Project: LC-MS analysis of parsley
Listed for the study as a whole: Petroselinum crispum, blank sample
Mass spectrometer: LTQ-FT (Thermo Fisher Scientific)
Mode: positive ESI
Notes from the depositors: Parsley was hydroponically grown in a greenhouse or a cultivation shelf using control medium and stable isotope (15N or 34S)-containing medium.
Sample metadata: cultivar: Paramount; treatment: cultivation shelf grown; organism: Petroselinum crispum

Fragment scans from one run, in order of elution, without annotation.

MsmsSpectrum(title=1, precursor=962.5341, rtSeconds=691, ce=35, Mz=[290.8595,542.5692,624.5233,626.3987,708.2471,710.4858,734.9304,792.5988,794.2971,877.7286,878.3991,919.2408,920.2933], rel_int=[6,33,6,23,8,53,5,9,100,40,88,10,5])

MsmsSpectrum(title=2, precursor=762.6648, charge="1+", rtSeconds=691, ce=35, Mz=[356.9163,458.6984,510.6735,524.5002,542.5197,592.5059,594.6024,626.2329,626.8611,669.7717,676.7670,678.5577], rel_int=[4,15,32,4,49,4,81,15,13,5,7,100])

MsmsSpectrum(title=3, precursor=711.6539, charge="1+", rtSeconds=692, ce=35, Mz=[458.7562,542.5503,543.4717,624.6728,626.4990,627.7177], rel_int=[12,100,4,12,77,19])

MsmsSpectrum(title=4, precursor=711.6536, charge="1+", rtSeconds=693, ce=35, Mz=[458.6844,540.9223,541.9487,542.6329,543.7176,624.5189,626.6448,627.6920], rel_int=[19,4,5,100,4,4,59,11])

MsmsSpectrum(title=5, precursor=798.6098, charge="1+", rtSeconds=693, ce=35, Mz=[378.2802,462.7664,538.9061,542.5339,543.5983,544.7237,546.4788,587.1916,628.4135,630.5244,655.9847,712.5112,713.6169,714.5374,752.8004], rel_int=[4,8,12,12,20,44,34,10,8,80,8,35,11,100,8])

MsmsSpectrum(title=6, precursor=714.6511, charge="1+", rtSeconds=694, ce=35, Mz=[290.8755,459.1562,462.3277,544.3871,546.3671,547.0274,578.6278,586.8220,627.7659,628.9686,630.1224,630.8724,667.8291,668.4769,682.2652], rel_int=[7,9,18,64,100,4,24,5,5,36,13,21,5,30,18])

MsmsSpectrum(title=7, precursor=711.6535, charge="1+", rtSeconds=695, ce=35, Mz=[458.7874,460.2730,540.9614,542.5052,543.6349,558.3046,624.6127,626.5944,627.7078], rel_int=[8,5,8,74,28,4,7,100,14])

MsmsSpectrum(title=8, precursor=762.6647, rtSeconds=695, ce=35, Mz=[458.8627,510.7104,542.4707,593.0096,593.9376,594.6190,626.5298,677.5413,678.4017], rel_int=[7,15,52,4,7,35,26,10,100])

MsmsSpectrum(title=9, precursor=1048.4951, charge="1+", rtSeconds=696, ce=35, Mz=[460.9156,542.5417,543.4846,544.4404,573.9419,628.6001,710.4171,712.0217,794.0403,880.4244,922.3322,963.3955,964.0887,964.7539,1005.9034,1006.8915,1024.5891,1029.3329], rel_int=[10,36,23,17,8,3,6,4,15,100,6,22,89,5,90,6,9,6])

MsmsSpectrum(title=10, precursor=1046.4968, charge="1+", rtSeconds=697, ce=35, Mz=[458.9714,542.2938,544.9254,623.9807,708.7899,710.1246,793.3297,794.2244,878.2573,957.6403,962.1934], rel_int=[4,19,3,7,10,32,6,30,79,5,100])

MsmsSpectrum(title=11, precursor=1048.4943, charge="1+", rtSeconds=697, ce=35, Mz=[542.4307,553.7800,628.5985,712.2236,792.8680,794.5681,795.7695,796.4869,878.5311,880.1940,963.9458,964.8402,1005.8680], rel_int=[24,4,6,27,8,33,13,16,20,100,43,8,69])

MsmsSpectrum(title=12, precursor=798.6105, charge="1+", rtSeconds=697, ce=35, Mz=[458.4155,460.4838,544.5122,546.2990,546.9166,626.2177,627.6584,628.6031,630.3268,672.6860,711.5736,712.5556,714.2471,714.9048,752.3384], rel_int=[4,5,69,32,13,5,19,22,43,4,20,26,100,27,10])

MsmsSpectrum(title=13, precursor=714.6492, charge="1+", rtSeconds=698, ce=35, Mz=[377.8181,459.8221,462.2130,462.8300,543.4632,544.9945,545.8535,546.7129,582.1395,629.3160,630.4156,640.2492,667.8684,668.9429,671.5150], rel_int=[4,3,14,12,25,35,74,16,5,66,100,7,8,7,7])

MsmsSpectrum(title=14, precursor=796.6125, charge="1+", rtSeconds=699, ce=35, Mz=[458.3426,460.8115,528.0676,542.4604,544.0074,544.7554,551.3925,626.1644,628.4349,710.6946,712.0208,712.8306], rel_int=[6,25,12,25,5,58,6,15,53,11,100,18])

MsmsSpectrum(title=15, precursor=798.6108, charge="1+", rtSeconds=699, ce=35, Mz=[292.9040,378.6809,411.8712,459.9881,542.2536,544.1325,544.7566,545.8715,546.6290,591.1235,626.4547,628.5171,629.8161,630.8466,695.0970,712.6020,713.6705,714.5196,740.8810,755.2271,756.2191], rel_int=[9,6,9,10,5,37,46,20,87,5,6,8,32,15,16,9,40,100,7,11,19])

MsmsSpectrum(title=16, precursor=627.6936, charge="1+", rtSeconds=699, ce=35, Mz=[457.1341,458.1618,458.8884,542.5009,543.7249], rel_int=[8,6,7,100,25])

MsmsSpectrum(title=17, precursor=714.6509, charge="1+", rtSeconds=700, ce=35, Mz=[292.8311,462.7963,479.9108,517.8434,544.0431,544.6823,545.8331,546.4520,570.8872,581.8871,586.3683,627.9031,628.9431,629.8823,630.7715,667.7126,668.6553,697.5218], rel_int=[14,10,9,11,28,29,29,26,7,6,7,32,24,73,100,5,3,8])

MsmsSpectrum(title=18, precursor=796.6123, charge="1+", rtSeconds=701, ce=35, Mz=[381.1832,542.5107,543.9331,544.6680,583.7577,606.8945,626.7355,628.3676,629.1849,660.5331,693.7669,710.2446,711.8694,712.5971,722.8779,750.3937], rel_int=[5,31,8,73,4,4,21,38,4,6,9,7,26,100,3,8])

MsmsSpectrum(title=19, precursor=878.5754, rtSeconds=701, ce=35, Mz=[374.3937,538.2151,624.6902,626.4973,655.8040,665.7567,667.9860,669.7790,694.1033,707.8712,708.5010,710.3782,725.9510,747.8776,749.0418,751.2776,759.7237,774.8524,794.2646,795.0275,831.6867,836.3460], rel_int=[4,8,7,6,12,7,3,25,9,4,17,79,4,12,4,17,14,9,100,4,5,24])

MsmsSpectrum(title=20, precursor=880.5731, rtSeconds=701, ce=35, Mz=[268.9843,542.7460,574.9208,627.9643,665.9104,671.5887,672.9324,690.9525,711.5591,712.8986,761.0499,773.2381,780.9204,794.9688,806.9791], rel_int=[15,46,34,8,100,13,18,25,73,18,14,56,10,18,63])

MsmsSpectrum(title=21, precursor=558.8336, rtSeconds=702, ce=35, Mz=[222.9857,306.8268,345.1158,374.0970,375.1003,388.2007,389.0681,390.8019,416.0885,432.2045,450.9830,453.0339,472.0092,474.2255,474.8278,499.1092,511.9828,512.8042,540.3167], rel_int=[9,19,4,6,16,4,5,75,8,3,3,7,3,33,100,5,7,12,9])

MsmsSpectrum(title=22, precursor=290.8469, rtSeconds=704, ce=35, Mz=[206.8215], rel_int=[100])

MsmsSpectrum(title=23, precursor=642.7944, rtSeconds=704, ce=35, Mz=[223.1042,248.0481,359.9850,390.8604,457.9868,458.8784,470.9304,472.0959,474.1736,474.9331,499.1320,522.0486,553.1125,558.0196,558.7568,559.4227,575.7487,581.3260,583.1473,596.2501,596.9464,624.2325], rel_int=[18,5,5,14,17,30,5,6,8,9,5,5,9,30,100,5,10,4,10,15,18,5])

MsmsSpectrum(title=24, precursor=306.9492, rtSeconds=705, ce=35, Mz=[222.9840], rel_int=[100])

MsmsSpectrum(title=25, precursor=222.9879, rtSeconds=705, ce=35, Mz=[162.8934,163.9030,204.9409], rel_int=[33,4,100])

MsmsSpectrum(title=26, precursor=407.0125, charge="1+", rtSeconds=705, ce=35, Mz=[222.9635,259.9408], rel_int=[100,11])

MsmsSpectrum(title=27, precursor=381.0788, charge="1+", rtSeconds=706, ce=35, Mz=[196.0279,223.0217,247.9026,296.8772,362.2066,363.1081], rel_int=[3,35,100,22,9,4])

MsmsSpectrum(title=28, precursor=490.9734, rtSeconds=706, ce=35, Mz=[407.0378,445.0207], rel_int=[100,6])

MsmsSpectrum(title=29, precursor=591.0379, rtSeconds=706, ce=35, Mz=[223.0195,407.0266], rel_int=[17,100])

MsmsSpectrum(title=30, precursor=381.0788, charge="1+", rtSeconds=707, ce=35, Mz=[208.9475,214.9152,222.9608,224.0695,247.9149,261.9692,296.9151,321.1197,362.0785,363.2157], rel_int=[4,3,38,8,100,3,15,6,10,7])

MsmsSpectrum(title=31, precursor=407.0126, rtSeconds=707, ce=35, Mz=[222.9554,259.9836], rel_int=[100,20])

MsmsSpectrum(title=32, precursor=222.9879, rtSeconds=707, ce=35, Mz=[162.8814,164.0001,204.9132,205.8987], rel_int=[87,8,100,3])

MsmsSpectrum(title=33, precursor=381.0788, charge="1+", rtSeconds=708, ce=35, Mz=[210.0186,223.0787,248.0123,261.2379,262.1315,290.7249,297.0228,362.1493,363.1930], rel_int=[6,22,100,6,14,3,12,9,8])

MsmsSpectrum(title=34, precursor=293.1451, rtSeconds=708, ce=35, Mz=[129.9408,147.0315,208.9937,220.8065,275.1588], rel_int=[6,100,5,3,7])

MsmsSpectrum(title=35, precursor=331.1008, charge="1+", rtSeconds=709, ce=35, Mz=[185.0901,313.2495,314.2470], rel_int=[3,65,100])

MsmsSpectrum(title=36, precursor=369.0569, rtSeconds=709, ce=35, Mz=[103.9433,105.0038,184.1151,185.1464,191.0135,205.9385,206.9722,222.8116,249.8221,284.9881,308.9713,322.0864,332.0608,350.1208,351.0423,352.0119], rel_int=[4,7,9,6,3,4,3,100,8,4,23,3,4,14,34,6])

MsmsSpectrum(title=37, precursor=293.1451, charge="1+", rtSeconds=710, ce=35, Mz=[130.0403,146.9936,203.0805,275.0735], rel_int=[5,100,6,5])

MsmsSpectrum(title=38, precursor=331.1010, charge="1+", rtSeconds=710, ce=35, Mz=[169.1025,313.0279,314.1469], rel_int=[3,73,100])

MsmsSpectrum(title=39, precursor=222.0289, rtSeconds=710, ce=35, Mz=[86.0531,162.9569], rel_int=[5,100])

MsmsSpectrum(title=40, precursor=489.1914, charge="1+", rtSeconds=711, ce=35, Mz=[183.9744,212.8414,222.1770,252.9247,258.9937,282.9622,284.9658,313.1229,314.9947,326.1527,338.9011,343.1132,353.0089,368.8443,371.0219,374.2899,390.9668,405.0891,423.2318,453.0420,470.9414,472.2194], rel_int=[11,8,10,8,11,6,34,14,7,9,13,100,19,12,14,15,9,11,7,6,81,18])

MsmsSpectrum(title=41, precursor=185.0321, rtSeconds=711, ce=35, Mz=[166.9496,167.9947], rel_int=[100,21])

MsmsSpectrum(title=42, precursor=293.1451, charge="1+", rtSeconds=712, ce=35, Mz=[130.0648,147.0691,203.0445,220.9233,247.1735,249.1231,275.0273], rel_int=[8,100,23,5,4,4,21])

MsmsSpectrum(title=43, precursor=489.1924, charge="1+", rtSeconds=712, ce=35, Mz=[212.9510,227.1258,285.0398,292.8956,313.1180,338.8426,342.0123,343.1045,353.3168,368.9502,370.0687,374.0394,381.2053,382.7031,386.1065,391.1206,400.9320,405.2813,422.9531,470.5627,471.1789,472.1997], rel_int=[24,6,67,7,19,8,22,100,9,18,18,20,20,15,13,46,7,18,9,45,78,14])

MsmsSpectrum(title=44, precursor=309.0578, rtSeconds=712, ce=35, Mz=[126.0510,185.9626,204.0201,224.9633,262.8939,290.3199,291.0687], rel_int=[7,14,100,4,10,3,9])

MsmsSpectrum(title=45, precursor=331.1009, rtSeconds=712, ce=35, Mz=[105.9802,212.8116,259.0535,313.0117,314.2179], rel_int=[3,7,10,70,100])

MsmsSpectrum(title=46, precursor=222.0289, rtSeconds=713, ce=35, Mz=[86.0184,162.8769], rel_int=[5,100])

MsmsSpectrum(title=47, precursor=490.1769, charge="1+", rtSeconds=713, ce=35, Mz=[147.9674,222.1565,262.0800,285.0610,314.2594,343.0660,344.0920,374.2806,392.1282,454.2197,471.5187,472.2094], rel_int=[100,3,4,3,4,15,10,6,6,5,13,16])

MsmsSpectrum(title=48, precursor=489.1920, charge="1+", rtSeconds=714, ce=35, Mz=[147.1606,212.7784,259.1540,264.0467,269.2567,285.0174,313.0220,342.3342,343.0250,355.1243,356.1914,369.0730,370.2173,374.2427,379.0902,390.9634,399.0251,401.1444,453.2212,456.5130,471.0976,472.2825], rel_int=[16,21,16,14,13,31,52,19,49,11,12,18,13,53,10,28,11,12,14,15,100,11])

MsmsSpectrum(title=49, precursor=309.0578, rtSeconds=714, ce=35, Mz=[106.0430,125.9676,186.0016,204.0714,291.0182], rel_int=[4,5,13,100,11])

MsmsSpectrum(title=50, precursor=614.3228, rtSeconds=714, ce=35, Mz=[285.0295,316.2119,336.9803,347.0852,379.0137,426.4160,429.2982,430.3713,431.0388,438.1783,449.2778,467.1484,480.9670,486.8502,493.7756,495.0709,516.2172,523.6799,558.8364,594.3315,595.9907,597.3565], rel_int=[15,32,14,15,18,27,32,16,21,15,17,81,22,27,44,100,93,16,16,12,29,49])

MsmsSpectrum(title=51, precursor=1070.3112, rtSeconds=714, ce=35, Mz=[849.3635,867.3285,908.4069,969.4314,1052.4215,1053.3500], rel_int=[6,9,10,30,100,4])

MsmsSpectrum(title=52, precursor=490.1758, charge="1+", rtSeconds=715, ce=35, Mz=[148.0945,313.2151,343.2636,373.9891,392.0945,472.1126], rel_int=[100,4,6,4,5,4])

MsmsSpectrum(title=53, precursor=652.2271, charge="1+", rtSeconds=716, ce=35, Mz=[286.9170,324.8348,343.0112,445.0227,456.2280,464.8761,472.1823,486.1993,486.8835,504.8166,537.4318,553.9592,574.6447,616.0749,633.6894,634.4350], rel_int=[3,100,11,3,5,6,10,8,12,14,5,7,5,4,7,13])

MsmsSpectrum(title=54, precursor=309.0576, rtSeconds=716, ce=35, Mz=[125.9006,186.0537,204.1312,218.0043,263.0030,264.9143,290.2014,291.1713], rel_int=[12,21,100,3,4,4,9,21])

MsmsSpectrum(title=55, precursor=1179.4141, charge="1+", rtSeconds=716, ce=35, Mz=[870.3816,1014.6570,1064.4473,1103.7448], rel_int=[57,26,79,100])

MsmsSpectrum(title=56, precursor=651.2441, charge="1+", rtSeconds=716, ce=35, Mz=[212.9546,264.0057,271.1964,307.9070,355.4389,441.0593,447.1265,485.0283,504.0619,513.7234,515.0431,519.0377,547.1365,551.3106,552.9991,560.8378,568.5064,591.3409,632.9857], rel_int=[12,7,31,4,24,5,10,58,61,14,37,6,18,9,90,12,8,27,100])

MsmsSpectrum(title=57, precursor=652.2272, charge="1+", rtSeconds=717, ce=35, Mz=[288.7732,324.3404,325.0110,341.1248,342.7208,472.3318,486.6856,504.7247,554.2168,634.0518,634.6763], rel_int=[9,36,100,4,10,4,20,11,3,17,5])

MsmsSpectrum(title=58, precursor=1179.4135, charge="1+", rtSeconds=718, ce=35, Mz=[1009.4681], rel_int=[100])

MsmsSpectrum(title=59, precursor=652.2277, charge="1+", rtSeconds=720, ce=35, Mz=[271.0217,288.2883,288.9039,310.1614,324.3890,325.0026,343.0875,472.0679,486.9279,505.2178,554.8525,634.2350], rel_int=[4,3,18,4,16,100,10,7,38,7,5,15])

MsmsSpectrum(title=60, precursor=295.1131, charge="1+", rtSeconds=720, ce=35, Mz=[147.9818,234.9824,277.1523], rel_int=[100,14,14])

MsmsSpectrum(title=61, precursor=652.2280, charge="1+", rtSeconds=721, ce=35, Mz=[258.8823,287.8435,288.8671,324.9117,342.8072,472.2689,486.3815,487.0241,488.0123,504.9440,555.1397,634.1948], rel_int=[3,4,31,100,20,7,11,15,3,7,5,7])

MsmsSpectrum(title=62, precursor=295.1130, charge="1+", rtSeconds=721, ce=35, Mz=[130.0791,148.0482,234.9603,277.0696], rel_int=[3,100,11,18])

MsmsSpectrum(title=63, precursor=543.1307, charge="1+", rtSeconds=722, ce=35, Mz=[363.1865,381.2099,396.1182,445.1303,524.7272], rel_int=[74,100,11,4,5])
